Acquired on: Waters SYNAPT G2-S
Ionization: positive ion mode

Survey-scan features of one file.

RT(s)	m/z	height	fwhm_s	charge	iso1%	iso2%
39	133.061	3.8e3	5	-	-	-
39	1029.291	3.5e3	4	-	-	-
39	252.972	3.0e3	6	-	-	-
39	138.092	2.4e3	4	-	-	-
39	139.097	2.1e3	7	-	-	-
39	273.155	1.9e3	4	-	-	-
39	115.051	1.7e3	5	-	-	-
39	426.062	1.6e3	8	-	-	-
39	444.987	1.6e3	4	-	-	-
39	325.088	1.3e3	5	-	-	-
39	232.028	9.0e2	6	-	-	-
40	210.060	7.0e3	4	-	-	-
40	341.047	4.7e3	3	-	-	-
40	393.982	4.5e3	4	-	-	-
40	186.022	4.0e3	7	-	-	-
40	154.098	3.4e3	5	-	-	-
40	391.027	2.5e3	6	-	-	-
40	389.020	2.3e3	6	-	-	-
40	204.033	1.7e3	7	-	-	-
40	201.956	8.4e2	5	-	-	-
40	257.150	7.9e2	6	-	-	-
40	126.022	6.3e2	20	-	-	-
41	171.077	6.7e3	4	-	-	-
41	429.079	3.7e3	6	-	-	-
41	409.020	3.2e3	6	-	-	-
41	256.093	2.5e3	9	-	-	-
41	195.076	2.4e3	6	-	-	-
41	160.061	2.0e3	5	-	-	-
41	269.054	1.8e3	4	-	-	-
41	214.071	1.7e3	9	-	-	-
41	287.161	7.6e2	6	-	-	-
41	325.113	7.0e2	11	-	-	-
41	408.149	5.9e2	6	-	-	-
41	201.087	5.8e2	10	-	-	-
41	159.113	5.0e2	5	-	-	-
42	321.115	8.5e3	4	1	8	-
42	256.104	8.0e3	4	-	-	-
42	155.045	7.5e3	3	-	-	-
42	104.071	7.3e3	4	-	-	-
42	200.103	7.2e3	4	-	-	-
42	269.125	6.3e3	4	-	-	-
42	179.045	5.5e3	3	-	-	-
42	245.077	4.8e3	4	-	-	-
42	189.124	4.1e3	4	-	-	-
42	157.098	4.0e3	4	-	-	-
42	185.092	3.3e3	5	-	-	-
42	269.075	3.1e3	7	-	-	-
42	111.056	2.9e3	3	-	-	-
42	129.066	2.4e3	3	-	-	-
42	175.119	2.3e3	7	-	-	-
42	289.176	1.6e3	6	-	-	-
42	178.087	1.4e3	6	-	-	-
42	332.098	1.1e3	4	-	-	-
42	148.041	1.1e3	9	-	-	-
42	153.066	7.7e2	13	-	-	-
43	330.119	8.6e3	3	1	13	-
43	156.066	8.5e3	3	-	-	-
43	149.108	7.6e3	3	-	-	-
43	124.039	6.3e3	3	-	-	-
43	331.161	6.0e3	4	-	-	-
43	351.159	5.9e3	4	-	-	-
43	155.082	5.8e3	7	-	-	-
43	168.066	5.5e3	4	-	-	-
43	137.046	5.5e3	3	-	-	-
43	142.087	5.3e3	4	-	-	-
43	302.087	5.3e3	4	-	-	-
43	145.050	4.8e3	4	-	-	-
43	172.097	4.4e3	4	-	-	-
43	244.118	4.0e3	5	-	-	-
43	226.082	3.9e3	5	-	-	-
43	112.051	3.8e3	3	-	-	-
43	348.070	3.8e3	6	-	-	-
43	223.108	3.3e3	5	-	-	-
43	154.087	3.2e3	4	-	-	-
43	219.134	3.2e3	5	-	-	-
43	260.124	3.2e3	7	-	-	-
43	203.139	3.0e3	4	-	-	-
43	156.102	3.0e3	4	-	-	-
43	152.071	2.9e3	4	-	-	-
43	248.113	2.7e3	8	-	-	-
43	216.123	2.5e3	4	-	-	-
43	154.050	2.4e3	6	-	-	-
43	280.139	2.2e3	4	-	-	-
43	291.105	2.1e3	3	-	-	-
43	507.061	2.0e3	7	-	-	-
43	210.087	1.6e3	6	-	-	-
43	196.108	1.6e3	6	-	-	-
43	137.060	1.6e3	9	-	-	-
43	242.114	1.6e3	5	-	-	-
43	190.107	1.5e3	7	-	-	-
43	167.081	1.5e3	7	-	-	-
43	136.087	1.3e3	4	-	-	-
43	394.073	1.1e3	5	-	-	-
43	108.045	1.1e3	6	-	-	-
43	185.129	1.0e3	4	-	-	-
43	300.118	9.3e2	14	-	-	-
43	289.140	9.2e2	9	-	-	-
43	239.103	8.6e2	9	-	-	-
43	317.171	7.9e2	7	-	-	-
43	198.037	7.7e2	6	-	-	-
